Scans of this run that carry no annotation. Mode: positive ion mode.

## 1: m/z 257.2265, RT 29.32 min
# m/z (Th),Intensity
175.137,1.000
161.181,0.988
147.092,0.689
201.216,0.544
135.074,0.510
149.191,0.400
121.098,0.267
187.240,0.187
215.234,0.141
95.112,0.140
229.287,0.111
133.166,0.091
107.148,0.078
119.159,0.035
177.129,0.025
239.190,0.022

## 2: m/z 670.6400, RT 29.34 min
# m/z (Th),Intensity
652.607,1.000
653.605,0.459
370.370,0.441
371.390,0.281
312.377,0.256
311.302,0.251
303.237,0.216
635.410,0.165
634.584,0.153
611.377,0.136
532.440,0.132
610.442,0.130
583.465,0.104
555.531,0.092
596.472,0.090
612.437,0.082
597.498,0.079
582.779,0.074
547.271,0.065
627.472,0.060
556.537,0.055
613.412,0.051
661.387,0.049
540.545,0.049
251.070,0.048
397.405,0.048
179.128,0.048
485.413,0.047

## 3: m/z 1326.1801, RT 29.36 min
# m/z (Th),Intensity
1308.083,1.000
1296.056,0.404
1279.057,0.253
674.646,0.204
673.572,0.195
1061.806,0.184
592.104,0.150
806.287,0.143
1098.203,0.130
1273.537,0.130
1266.427,0.125
837.126,0.115
1237.312,0.106
487.446,0.099
886.764,0.076
1193.906,0.072
410.860,0.067
1050.949,0.064
675.798,0.063
715.759,0.059
1268.244,0.057
1270.224,0.054
1227.211,0.047
1208.424,0.035

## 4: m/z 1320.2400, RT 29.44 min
# m/z (Th),Intensity
1302.164,1.000
1260.343,0.810
1284.079,0.565
1189.871,0.540
1150.384,0.478
1014.151,0.422
1302.902,0.376
1173.411,0.362
921.731,0.346
1285.295,0.334
850.011,0.320
1008.513,0.320
1288.794,0.313
1231.217,0.302
993.827,0.301
893.930,0.294
1146.416,0.289
1246.383,0.284
1232.435,0.277
885.540,0.263
994.559,0.249
1176.767,0.248
798.817,0.208
1179.189,0.207
1192.269,0.202
832.015,0.201
1203.004,0.184
1263.445,0.180

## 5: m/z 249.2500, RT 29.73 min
# m/z (Th),Intensity
132.127,1.000
118.133,0.276
231.174,0.106

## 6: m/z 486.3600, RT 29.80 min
# m/z (Th),Intensity
399.301,1.000
469.316,0.633
468.381,0.576
426.150,0.254
401.208,0.155
451.280,0.138
428.189,0.128
398.345,0.090
450.169,0.074
440.353,0.073
429.031,0.064
355.317,0.055
253.130,0.052
427.201,0.052
404.134,0.051
412.270,0.048
283.328,0.048
444.455,0.047
442.413,0.047
441.519,0.046
341.404,0.045
297.256,0.043
312.168,0.042
237.140,0.041
314.287,0.041
401.885,0.040
367.303,0.038
311.339,0.038

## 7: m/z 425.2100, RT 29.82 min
# m/z (Th),Intensity
365.211,1.000
407.312,0.828
408.360,0.279
367.193,0.229
406.665,0.193
295.211,0.186
337.154,0.157
389.274,0.125
351.225,0.117
267.146,0.113
325.132,0.109
237.206,0.105
293.138,0.098
251.135,0.098
383.317,0.095
379.289,0.094
123.082,0.092
381.198,0.087
323.237,0.077
281.270,0.075
343.235,0.071
253.196,0.070
307.249,0.068
239.258,0.067
309.300,0.063
311.179,0.061
369.296,0.060
209.171,0.057

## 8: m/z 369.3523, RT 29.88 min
# m/z (Th),Intensity
243.219,1.000
287.219,0.779
257.258,0.662
233.257,0.630
259.232,0.620
161.136,0.597
203.185,0.596
351.235,0.545
135.143,0.543
175.153,0.492
147.133,0.456
273.287,0.428
215.163,0.419
327.173,0.391
149.135,0.360
229.192,0.339
309.191,0.292
217.226,0.231
205.186,0.207
313.349,0.185
123.110,0.181
281.135,0.170
201.137,0.167
285.256,0.166
109.127,0.156
95.111,0.156
311.126,0.143
271.242,0.140

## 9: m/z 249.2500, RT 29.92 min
# m/z (Th),Intensity
132.132,1.000
118.153,0.285
231.111,0.114
203.134,0.025

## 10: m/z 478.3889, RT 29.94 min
# m/z (Th),Intensity
461.286,1.000
460.399,0.534
419.248,0.289
443.281,0.279
418.279,0.252
421.263,0.199
459.683,0.194
420.280,0.190
393.235,0.182
391.224,0.134
435.311,0.113
390.299,0.112
417.491,0.110
432.501,0.108
433.345,0.091
442.288,0.087
434.361,0.083
437.256,0.074
365.110,0.074
379.205,0.073
469.507,0.072
347.318,0.066
396.887,0.064
404.207,0.064
462.148,0.058
415.288,0.057
349.268,0.055
305.279,0.054

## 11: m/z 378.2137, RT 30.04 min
# m/z (Th),Intensity
360.172,1.000
199.132,0.936
360.262,0.895
137.097,0.613
351.837,0.551
318.223,0.508

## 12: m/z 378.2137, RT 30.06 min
# m/z (Th),Intensity
360.200,1.000
361.237,0.667
318.224,0.292
319.312,0.220
343.082,0.123
115.081,0.117
157.201,0.108
195.203,0.104
248.196,0.103
290.288,0.095
320.277,0.094
334.080,0.091
293.073,0.086
99.111,0.086
336.217,0.083
141.135,0.082
342.320,0.081
315.327,0.079
97.080,0.070
196.175,0.068
337.036,0.067
113.130,0.067
137.144,0.058
301.166,0.058
321.142,0.057
317.338,0.056
350.225,0.051
177.172,0.049

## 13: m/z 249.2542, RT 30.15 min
# m/z (Th),Intensity
132.122,1.000
118.097,0.300
231.123,0.124
203.228,0.023

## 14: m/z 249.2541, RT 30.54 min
# m/z (Th),Intensity
132.090,1.000
118.121,0.273
231.143,0.114
189.192,0.023
221.220,0.020

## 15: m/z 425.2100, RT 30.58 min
# m/z (Th),Intensity
365.228,1.000
407.319,0.698
408.344,0.303
367.214,0.213
337.300,0.157
389.320,0.153
295.223,0.134
123.132,0.117
267.168,0.102
237.091,0.098
311.289,0.092
379.329,0.087
239.119,0.082
351.211,0.081
366.271,0.080
251.176,0.078
281.165,0.074
181.055,0.072
343.380,0.070
383.259,0.066
369.284,0.065
223.152,0.062
307.214,0.061
265.193,0.061
323.288,0.058
209.172,0.057
253.221,0.057
293.269,0.056

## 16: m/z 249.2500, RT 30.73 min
# m/z (Th),Intensity
132.118,1.000
118.102,0.287
231.174,0.114
189.076,0.027
207.082,0.025
203.236,0.024

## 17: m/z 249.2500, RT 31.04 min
# m/z (Th),Intensity
132.134,1.000
118.134,0.280
231.158,0.120
207.174,0.024
203.243,0.024
189.124,0.024

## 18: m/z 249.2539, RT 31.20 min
# m/z (Th),Intensity
132.135,1.000
118.136,0.283
231.198,0.100
203.169,0.029

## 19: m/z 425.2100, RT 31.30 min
# m/z (Th),Intensity
365.126,1.000
407.292,0.668
408.380,0.238
367.121,0.157
406.453,0.153
337.195,0.119
295.209,0.110
351.268,0.097
379.290,0.094
389.171,0.091
311.246,0.087
281.151,0.080
123.146,0.074
239.098,0.073
253.214,0.072
383.237,0.069
381.261,0.069
366.144,0.068
251.167,0.067
323.231,0.058
181.140,0.058
343.101,0.056
223.113,0.053
209.060,0.052
293.119,0.051
267.282,0.051
237.193,0.050
265.163,0.047

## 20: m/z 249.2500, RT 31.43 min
# m/z (Th),Intensity
132.125,1.000
118.129,0.284
231.166,0.122
207.237,0.022
203.171,0.021
189.155,0.020

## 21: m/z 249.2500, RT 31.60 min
# m/z (Th),Intensity
132.129,1.000
118.120,0.263
231.118,0.112
207.168,0.027
203.212,0.021

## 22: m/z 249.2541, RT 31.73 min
# m/z (Th),Intensity
132.122,1.000
118.129,0.288
231.178,0.106
189.154,0.026

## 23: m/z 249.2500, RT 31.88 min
# m/z (Th),Intensity
132.130,1.000
118.117,0.273
231.136,0.122
189.112,0.024

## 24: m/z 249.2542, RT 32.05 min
# m/z (Th),Intensity
132.120,1.000
118.128,0.277
231.135,0.095
207.055,0.028

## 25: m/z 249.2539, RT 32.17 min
# m/z (Th),Intensity
132.108,1.000
118.120,0.279
231.148,0.119
203.198,0.026

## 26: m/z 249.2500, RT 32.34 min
# m/z (Th),Intensity
132.124,1.000
118.104,0.239
231.104,0.108
189.203,0.028

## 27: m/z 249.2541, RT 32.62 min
# m/z (Th),Intensity
132.149,1.000
118.128,0.315
231.159,0.126
203.125,0.023

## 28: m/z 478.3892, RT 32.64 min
# m/z (Th),Intensity
461.337,1.000
460.449,0.772
418.351,0.307
459.670,0.281
419.238,0.254
443.209,0.238
420.249,0.228
421.203,0.176
393.103,0.168
391.378,0.110
394.094,0.102
365.202,0.101
433.453,0.101
442.201,0.097
469.378,0.091
434.279,0.091
415.187,0.087
361.159,0.086
470.179,0.078
348.240,0.067
432.318,0.066
405.361,0.063
435.225,0.057
321.161,0.056
404.408,0.055
389.223,0.054
263.103,0.053
347.137,0.052

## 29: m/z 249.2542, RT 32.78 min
# m/z (Th),Intensity
132.153,1.000
118.116,0.303
231.185,0.111
203.176,0.025

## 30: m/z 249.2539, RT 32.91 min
# m/z (Th),Intensity
132.140,1.000
118.140,0.278
231.121,0.102
203.214,0.024

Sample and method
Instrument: LTQ Velos ETD
This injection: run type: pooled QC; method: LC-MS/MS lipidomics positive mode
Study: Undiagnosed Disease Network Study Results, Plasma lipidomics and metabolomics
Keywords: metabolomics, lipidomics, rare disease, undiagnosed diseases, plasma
